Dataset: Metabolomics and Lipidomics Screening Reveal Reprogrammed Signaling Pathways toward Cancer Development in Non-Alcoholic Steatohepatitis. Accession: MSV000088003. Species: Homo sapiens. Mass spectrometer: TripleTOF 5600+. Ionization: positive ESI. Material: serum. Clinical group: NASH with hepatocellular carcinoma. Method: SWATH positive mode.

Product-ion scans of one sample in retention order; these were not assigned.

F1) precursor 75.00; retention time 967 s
```text
51.023:52
53.002:123
53.039:78
55.051:58
56.049:42
57.047:34
58.065:106
59.048:999
60.045:53
60.080:131
61.030:101
69.044:280
70.063:71
72.042:62
72.082:67
73.059:43
```

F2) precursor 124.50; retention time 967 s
```text
55.053:77
56.049:56
58.064:683
59.048:367
59.071:175
65.036:269
66.042:56
67.053:97
72.080:115
73.064:188
77.036:170
79.051:79
80.050:61
81.068:81
91.052:143
93.033:62
93.058:55
103.057:51
106.063:59
107.074:59
108.076:149
109.070:134
117.069:47
118.085:999
119.086:87
120.077:54
121.026:98
122.095:138
```

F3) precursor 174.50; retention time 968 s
```text
55.055:154
67.054:151
69.070:201
73.066:230
77.041:148
105.069:285
107.048:254
115.056:156
117.062:174
119.085:171
121.030:160
123.120:157
130.072:214
133.067:314
133.102:173
135.044:537
135.103:385
149.025:767
151.107:292
156.089:191
157.092:367
158.102:269
158.156:999
161.099:170
162.112:420
163.038:255
163.124:205
170.099:220
```

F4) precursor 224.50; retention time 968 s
```text
69.071:229
77.038:134
93.070:133
95.087:211
121.026:148
129.068:173
129.128:149
131.107:150
145.102:143
147.117:182
149.025:999
159.067:373
160.072:147
165.055:294
173.086:208
175.150:177
177.054:146
177.127:150
205.160:940
206.164:168
207.171:149
208.173:145
211.174:168
214.257:214
217.112:256
219.178:194
220.184:294
222.117:141
```

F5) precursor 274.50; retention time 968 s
```text
57.070:31
121.029:35
149.024:999
150.026:125
205.086:85
251.197:34
256.298:110
```

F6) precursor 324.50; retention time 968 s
```text
112.893:105
141.053:226
169.048:999
170.052:92
187.059:154
243.120:491
267.150:102
277.212:111
279.231:365
284.182:81
285.197:89
295.229:117
297.241:103
299.183:86
301.134:91
302.303:421
303.305:94
304.299:119
307.248:120
311.220:118
312.326:281
313.221:93
314.340:237
317.114:126
317.196:109
318.299:180
320.294:517
321.298:143
```

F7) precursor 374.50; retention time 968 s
```text
112.892:123
119.047:159
135.110:154
149.021:500
248.197:163
257.072:418
266.997:205
267.122:132
317.240:135
340.280:121
351.192:407
353.206:999
354.213:210
355.064:295
355.150:695
355.206:174
356.151:118
358.290:219
359.150:239
362.326:189
365.164:137
365.279:213
367.188:172
367.247:128
370.288:129
371.101:182
371.277:260
372.306:200
```

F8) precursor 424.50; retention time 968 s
```text
112.896:234
119.049:388
119.085:292
149.025:237
159.116:193
267.120:340
307.191:189
341.019:230
369.235:274
371.258:187
387.180:255
387.258:213
405.258:364
407.260:201
409.160:999
409.299:616
410.162:273
410.290:240
411.254:262
414.301:432
415.124:592
415.216:248
415.312:252
416.208:187
417.203:192
419.222:199
420.250:254
421.260:188
```

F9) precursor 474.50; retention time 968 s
```text
127.076:505
147.065:299
184.071:586
207.032:245
295.102:226
341.018:999
342.018:270
417.262:312
429.088:676
430.090:283
431.086:243
445.123:904
446.124:391
447.118:263
451.223:310
452.297:232
453.168:879
454.324:541
455.162:213
455.246:234
455.321:328
461.232:475
463.241:388
465.254:220
466.302:877
467.296:380
468.314:300
469.266:226
```

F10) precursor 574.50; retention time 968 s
```text
283.175:208
323.262:175
337.271:999
466.294:695
467.302:225
528.181:188
535.380:307
551.296:182
552.404:410
553.298:254
555.278:224
556.284:302
557.276:245
558.276:219
559.292:469
560.200:676
561.214:246
561.281:560
562.300:455
563.314:273
565.304:174
567.290:321
568.307:179
568.394:211
569.325:548
570.307:217
570.427:248
571.285:285
```

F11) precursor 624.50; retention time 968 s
```text
221.082:209
269.228:180
281.050:147
317.058:162
337.268:208
355.071:859
356.071:218
357.072:249
361.272:508
391.319:150
585.277:212
603.293:556
604.299:228
605.336:179
609.297:164
610.185:999
611.182:987
612.181:498
613.179:222
615.342:193
616.167:505
616.429:143
617.177:168
617.359:975
618.376:273
619.289:206
619.375:210
622.292:185
```

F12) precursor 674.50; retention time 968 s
```text
133.086:137
341.022:147
353.208:117
355.072:132
409.170:113
429.090:265
431.095:94
643.428:110
651.316:111
655.348:179
657.352:223
658.485:100
659.260:562
659.336:104
660.450:256
661.250:242
661.393:999
662.401:420
663.392:176
664.408:229
665.317:169
666.385:112
667.309:128
667.475:168
669.382:113
671.314:101
672.322:174
672.467:104
```

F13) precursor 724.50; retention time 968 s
```text
337.235:167
409.158:299
425.134:259
675.217:249
700.383:164
701.377:377
702.403:180
703.396:376
704.497:227
705.144:225
705.427:999
706.272:204
706.431:507
707.402:234
707.470:406
708.402:340
709.420:811
710.357:197
710.426:272
711.414:387
711.496:166
714.371:296
716.414:174
717.215:435
717.263:175
718.515:181
720.480:244
722.420:313
```

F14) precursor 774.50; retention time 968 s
```text
409.170:286
725.432:189
750.437:419
751.469:323
752.433:193
753.447:194
754.426:259
755.517:215
757.380:260
758.223:963
759.228:607
760.216:292
760.423:325
761.184:238
761.259:248
761.465:366
762.370:293
764.487:216
765.349:173
766.276:173
768.512:468
769.297:217
769.416:623
770.456:459
771.357:273
771.409:196
772.414:217
772.542:999
```

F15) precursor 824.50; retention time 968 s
```text
415.125:338
425.145:308
453.162:461
801.293:376
801.452:471
803.985:343
804.394:361
805.412:361
807.406:347
809.383:363
810.435:407
810.551:301
811.346:331
812.550:491
813.517:395
814.470:552
815.427:331
815.535:346
816.567:761
817.413:428
817.577:869
818.584:427
818.891:409
819.395:999
820.453:427
821.382:523
822.342:350
822.454:334
```

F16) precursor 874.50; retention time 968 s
```text
673.223:254
702.320:290
736.379:224
852.512:433
853.756:274
854.542:218
855.427:310
856.565:346
856.959:229
857.360:288
857.489:380
857.583:460
858.390:264
859.482:311
860.609:999
861.453:243
861.603:508
862.346:219
862.495:392
862.579:243
863.428:834
864.378:347
865.440:496
865.552:335
866.468:313
869.447:369
872.004:244
872.361:232
```

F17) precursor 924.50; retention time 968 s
```text
694.364:353
750.309:366
901.452:364
902.383:441
902.549:366
902.957:438
903.474:349
904.978:547
906.249:402
907.224:698
908.255:404
909.262:368
909.451:478
910.273:367
910.454:366
910.891:330
911.470:476
911.579:537
912.513:330
913.990:550
915.606:440
916.512:664
917.392:704
917.479:501
918.573:331
920.543:369
921.497:999
922.532:353
```

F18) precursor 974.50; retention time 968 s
```text
556.280:321
678.397:379
810.332:387
904.239:463
942.096:552
951.225:396
951.342:419
951.482:999
952.541:424
954.205:367
954.447:420
954.676:420
955.542:420
956.503:420
958.123:451
958.544:344
958.797:315
959.520:503
960.173:555
960.597:556
963.407:369
965.407:317
965.566:847
966.573:476
968.472:532
968.574:558
969.565:798
972.571:741
```

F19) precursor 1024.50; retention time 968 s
```text
416.219:440
673.210:490
740.292:534
884.377:424
1001.903:457
1002.153:427
1002.529:883
1004.506:735
1007.471:793
1008.655:429
1009.588:456
1010.537:625
1013.651:999
1015.294:455
1015.448:430
1016.496:656
1016.607:973
1017.617:629
1018.067:626
1019.741:741
1020.450:685
1020.630:431
1020.787:458
1021.325:430
1021.527:604
1021.756:399
```

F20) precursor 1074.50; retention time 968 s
```text
417.216:496
702.340:494
978.096:464
1052.280:661
1053.601:728
1053.819:515
1053.931:602
1054.354:455
1054.608:662
1055.758:542
1055.916:482
1056.094:575
1056.609:607
1057.043:456
1057.242:844
1057.648:999
1059.650:577
1061.259:483
1062.535:666
1062.602:516
1063.619:973
1064.697:544
1065.447:425
1067.586:486
1068.534:545
1069.490:949
1070.574:425
1071.179:550
```

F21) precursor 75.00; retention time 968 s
```text
50.014:32
53.000:176
53.039:122
53.998:33
55.052:38
56.047:39
57.056:52
58.862:35
59.048:999
60.045:62
60.053:36
60.078:80
61.034:148
65.038:46
69.043:201
70.064:101
72.042:39
72.078:107
```

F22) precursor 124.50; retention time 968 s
```text
55.054:57
57.068:62
58.065:628
59.048:266
59.072:245
61.064:86
65.039:270
69.068:75
72.080:207
73.063:341
77.038:128
79.055:111
80.046:49
81.055:72
91.053:129
93.033:47
93.058:103
95.085:94
107.077:93
108.080:90
109.013:87
114.090:188
115.056:90
118.085:999
119.082:85
120.084:155
121.028:152
122.093:123
```

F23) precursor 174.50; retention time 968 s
```text
59.049:156
73.066:274
91.055:180
93.069:211
102.092:211
107.049:205
107.074:179
128.064:218
131.055:167
133.066:180
135.044:444
135.100:328
142.994:162
149.025:841
150.028:231
151.111:179
152.143:160
157.089:170
158.101:191
158.155:999
162.117:425
163.042:233
163.086:166
163.124:306
164.146:200
170.098:354
171.099:266
171.149:300
```

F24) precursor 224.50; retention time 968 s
```text
55.054:161
69.070:173
77.039:169
91.055:190
93.071:164
95.086:165
129.064:234
133.102:241
141.001:147
149.024:939
157.106:143
158.027:176
159.065:424
165.056:409
175.149:190
177.056:287
177.128:173
193.126:140
205.160:999
207.168:372
209.155:170
211.169:166
214.090:191
214.254:249
217.110:466
219.176:203
220.182:497
222.115:281
```

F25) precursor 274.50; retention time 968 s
```text
57.069:37
121.026:34
149.022:999
150.025:146
201.045:36
205.083:72
256.299:116
```

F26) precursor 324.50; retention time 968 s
```text
112.894:133
141.052:338
169.048:999
170.051:114
187.055:110
209.127:126
221.179:108
243.120:584
244.122:115
277.215:159
279.228:379
283.269:124
284.290:155
295.222:132
299.182:146
300.182:137
302.301:558
303.173:103
303.303:115
307.243:203
312.323:349
313.320:166
314.338:405
317.114:222
317.198:213
318.295:281
320.293:758
321.290:230
```

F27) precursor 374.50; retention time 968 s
```text
119.047:145
149.022:380
193.100:125
199.926:138
201.047:128
257.071:704
266.998:190
267.124:110
351.189:339
352.191:129
353.209:999
354.211:335
355.066:295
355.149:763
356.151:122
357.141:154
358.285:187
359.157:261
362.321:183
363.249:133
365.280:184
367.192:159
367.241:159
368.260:107
369.258:118
371.097:149
371.274:265
372.295:122
```

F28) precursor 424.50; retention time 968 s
```text
112.897:367
119.050:427
119.086:628
133.098:283
149.024:304
185.118:295
221.087:288
267.124:702
279.238:292
281.054:394
327.229:300
371.256:515
387.257:454
389.265:354
405.262:530
407.240:325
407.293:317
408.289:318
409.168:999
409.236:280
409.307:524
410.168:541
414.313:639
415.122:858
415.224:451
416.130:386
417.214:547
420.258:547
```

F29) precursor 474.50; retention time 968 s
```text
112.897:200
127.075:479
147.066:331
184.074:805
221.084:237
295.102:226
341.022:770
342.019:350
343.023:184
369.123:219
429.089:575
430.090:210
445.123:918
446.120:282
447.127:310
452.321:317
453.169:825
454.164:253
454.323:381
459.170:235
460.266:185
461.229:400
465.262:325
466.301:999
467.288:331
468.302:229
469.296:192
470.334:262
```

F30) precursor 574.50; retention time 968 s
```text
283.176:280
337.274:926
466.299:999
467.303:352
535.390:425
551.289:315
552.306:265
552.409:399
553.125:306
553.280:341
554.380:282
555.278:291
556.298:482
557.281:276
557.374:359
560.201:820
560.338:250
561.211:268
561.314:746
562.309:310
563.336:302
565.291:362
565.346:303
567.262:429
569.308:237
570.314:362
571.296:253
572.384:432
```

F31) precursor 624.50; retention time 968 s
```text
221.084:415
267.002:187
281.053:316
337.264:230
355.069:898
356.074:333
357.066:183
361.275:402
362.277:164
405.346:155
603.308:466
604.295:259
606.329:243
607.281:261
609.326:230
610.181:999
611.185:535
611.305:157
612.180:379
614.193:175
616.164:382
617.368:957
618.163:234
618.365:279
619.275:164
619.376:225
621.307:269
622.386:159
```

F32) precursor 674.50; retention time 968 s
```text
133.086:141
337.238:161
341.021:219
342.014:124
353.209:169
354.217:119
355.154:151
371.223:132
429.091:309
431.096:127
651.398:141
652.373:195
655.318:132
656.357:200
656.440:226
657.328:137
659.260:554
660.265:284
661.255:222
661.395:999
662.409:413
663.224:176
663.398:197
664.335:127
667.475:124
669.322:158
670.265:118
671.447:109
```

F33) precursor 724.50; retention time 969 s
```text
371.225:134
399.152:202
409.162:157
701.243:198
701.368:262
701.414:134
702.208:155
702.273:213
703.259:205
703.349:247
704.398:141
704.489:354
705.413:949
706.416:439
707.204:171
707.394:213
708.442:150
709.415:999
710.422:398
711.414:292
712.363:170
715.292:143
715.392:200
716.397:156
717.210:650
718.210:215
720.384:185
722.434:236
```

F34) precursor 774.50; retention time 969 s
```text
391.172:419
399.150:347
697.239:341
750.457:462
751.446:799
752.450:479
753.418:492
756.449:338
757.377:324
757.496:308
758.215:711
759.214:526
759.379:526
760.223:541
761.204:325
761.336:372
761.400:574
762.524:636
763.328:277
763.477:371
764.352:820
765.341:279
768.364:278
769.444:996
770.422:357
771.362:326
771.449:406
772.538:999
```

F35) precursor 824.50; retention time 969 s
```text
355.064:255
425.149:202
503.311:170
801.474:191
803.393:279
804.364:170
804.958:192
805.408:267
805.928:405
806.307:366
806.428:225
807.477:192
809.350:194
809.418:354
809.508:215
810.852:194
811.374:171
811.544:270
812.533:484
813.430:390
814.536:268
815.373:259
816.574:999
817.578:346
818.427:357
819.377:335
821.529:195
822.450:282
```

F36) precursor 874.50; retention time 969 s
```text
618.438:291
660.417:334
718.465:296
732.432:251
815.452:280
853.547:287
854.436:306
855.419:324
856.381:395
856.526:289
857.347:416
857.521:325
858.337:271
858.530:307
859.333:288
860.584:999
861.622:290
863.432:255
864.395:345
864.686:325
865.418:272
865.603:381
866.415:273
866.543:601
867.467:398
869.329:437
869.469:290
871.014:290
```

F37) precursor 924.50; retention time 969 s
```text
398.193:336
416.212:306
563.273:327
662.440:304
690.376:376
702.347:398
708.379:500
903.461:416
904.611:770
905.444:303
905.628:450
906.247:303
907.443:416
908.416:565
909.247:341
909.486:999
911.566:302
912.164:342
914.025:304
915.490:492
917.325:664
918.376:679
919.294:458
921.501:379
921.975:378
922.099:305
922.490:323
924.496:740
```

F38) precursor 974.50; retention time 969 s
```text
416.211:319
692.371:377
768.275:324
914.178:297
949.431:303
950.613:441
951.480:481
952.493:601
955.483:482
955.570:364
956.225:422
957.470:505
958.524:362
958.633:424
959.589:322
960.166:725
960.543:485
961.624:322
963.517:323
964.511:568
965.499:832
967.648:445
969.352:306
969.571:817
970.565:999
971.429:326
972.591:449
```

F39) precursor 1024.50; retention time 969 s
```text
416.205:717
995.824:403
1000.607:583
1002.021:629
1002.296:564
1003.627:629
1006.034:450
1006.266:360
1006.454:519
1006.909:409
1007.955:406
1009.560:362
1010.606:546
1011.473:361
1011.578:388
1012.023:406
1012.648:407
1013.607:999
1014.523:430
1015.246:889
1015.407:732
1016.128:616
1018.673:453
1019.467:568
1021.142:592
1021.289:408
1021.523:639
1022.740:365
```

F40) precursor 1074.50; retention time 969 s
```text
416.210:873
1050.624:442
1051.594:734
1052.597:855
1052.936:559
1053.098:589
1053.559:469
1054.573:800
1054.624:588
1054.736:413
1055.651:915
1056.212:469
1056.579:706
1057.502:444
1057.668:470
1058.026:587
1059.335:999
1060.550:768
1060.777:529
1060.963:470
1061.638:855
1064.644:595
1065.006:943
1066.510:797
1067.466:591
1067.573:445
1069.295:475
1069.532:413
```

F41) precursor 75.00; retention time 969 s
```text
51.023:52
53.001:115
53.038:71
56.050:36
58.873:46
59.050:999
60.079:53
61.028:62
65.038:39
67.053:84
67.992:60
69.046:229
70.063:163
72.079:206
73.066:92
```

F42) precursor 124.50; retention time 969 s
```text
55.054:77
56.051:48
58.065:549
59.049:274
59.073:229
60.049:50
65.039:136
70.064:51
72.081:118
73.065:220
77.039:70
80.053:49
81.072:63
91.055:93
92.055:70
93.035:44
93.057:82
100.076:52
106.066:63
107.070:88
108.081:165
109.073:89
114.071:45
114.093:91
117.062:61
118.087:999
121.031:205
122.096:101
```

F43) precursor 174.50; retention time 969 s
```text
55.053:206
59.048:232
73.063:361
77.038:190
93.068:339
102.090:256
105.033:203
105.069:241
107.049:243
115.053:225
121.031:224
121.083:203
127.051:320
133.067:320
135.043:667
135.101:359
149.024:932
151.111:227
152.065:197
156.086:200
157.078:270
158.099:249
158.155:999
162.111:472
163.038:362
163.124:189
166.087:189
170.098:226
```

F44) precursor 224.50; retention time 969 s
```text
57.069:143
67.053:163
69.068:151
73.064:164
77.037:174
81.068:172
91.052:258
93.067:284
95.084:192
119.082:217
129.064:214
145.097:254
149.022:971
155.072:188
159.065:353
165.053:279
177.052:168
195.131:144
205.157:999
206.162:227
207.176:240
209.155:159
213.154:160
214.252:322
217.110:357
219.172:298
220.184:290
222.114:188
```

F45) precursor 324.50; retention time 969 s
```text
95.084:111
107.047:187
112.896:138
113.059:102
133.098:129
135.117:119
141.055:252
167.036:234
169.050:999
187.059:131
228.234:96
243.126:543
255.167:98
263.201:130
265.101:140
279.235:225
297.225:114
301.143:103
302.303:392
307.252:124
312.241:100
312.327:246
313.236:137
314.341:315
317.122:166
318.299:220
320.300:549
321.301:196
```

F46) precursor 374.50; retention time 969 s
```text
119.046:135
149.022:459
193.101:208
201.045:150
248.200:134
257.071:879
258.074:167
266.997:121
340.285:128
343.250:124
351.192:291
353.139:162
353.208:999
354.209:279
355.068:225
355.150:911
356.154:134
358.288:201
359.159:320
361.224:165
362.327:165
365.162:148
365.280:200
367.183:154
367.245:222
371.102:149
371.276:270
372.303:187
```

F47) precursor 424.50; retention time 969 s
```text
112.893:185
119.049:191
119.085:373
185.117:192
267.124:256
279.229:202
371.260:229
377.168:248
387.256:224
388.260:176
389.266:243
404.278:202
405.199:234
405.262:288
407.271:266
409.162:704
409.294:176
410.169:230
410.303:199
412.309:290
413.229:195
414.301:296
415.120:999
415.258:260
416.125:351
417.213:219
419.214:256
420.256:207
```

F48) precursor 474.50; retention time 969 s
```text
104.105:211
127.073:355
147.065:221
184.073:999
207.030:197
221.084:249
295.101:203
341.017:907
342.015:338
343.016:216
369.125:246
429.088:563
431.087:179
445.119:680
446.119:357
447.119:239
452.326:184
453.173:886
453.321:183
454.171:220
454.327:352
455.172:184
461.228:268
463.242:290
465.268:207
466.307:595
471.220:179
472.269:216
```

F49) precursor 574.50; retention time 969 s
```text
239.149:248
337.269:999
338.278:235
466.295:813
467.304:309
528.175:383
535.379:291
551.293:301
552.403:384
553.286:261
553.401:246
554.356:300
555.283:487
556.278:434
557.282:345
559.302:228
560.201:512
560.296:283
561.218:303
561.288:942
562.303:380
563.319:332
566.329:402
567.284:278
568.384:250
569.278:340
570.295:397
571.271:300
```

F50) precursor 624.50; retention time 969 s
```text
221.085:190
267.003:130
281.054:166
337.277:125
355.071:733
356.076:268
357.073:169
361.274:361
579.292:170
601.397:130
603.215:124
603.295:582
604.309:301
605.288:126
608.384:231
610.183:999
611.188:757
612.181:554
613.185:172
615.352:172
616.172:535
616.417:128
617.175:163
617.367:740
618.366:249
619.314:166
620.396:194
621.307:347
```

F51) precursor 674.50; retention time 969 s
```text
133.086:133
341.016:127
355.069:126
429.085:235
430.090:125
651.402:179
653.331:249
655.335:189
656.357:190
657.367:140
659.259:594
660.264:371
660.446:255
661.276:281
661.393:999
662.306:204
662.393:208
663.385:305
664.165:168
664.318:133
664.415:234
665.342:124
667.163:133
667.311:115
668.465:244
670.354:115
671.354:142
672.480:191
```
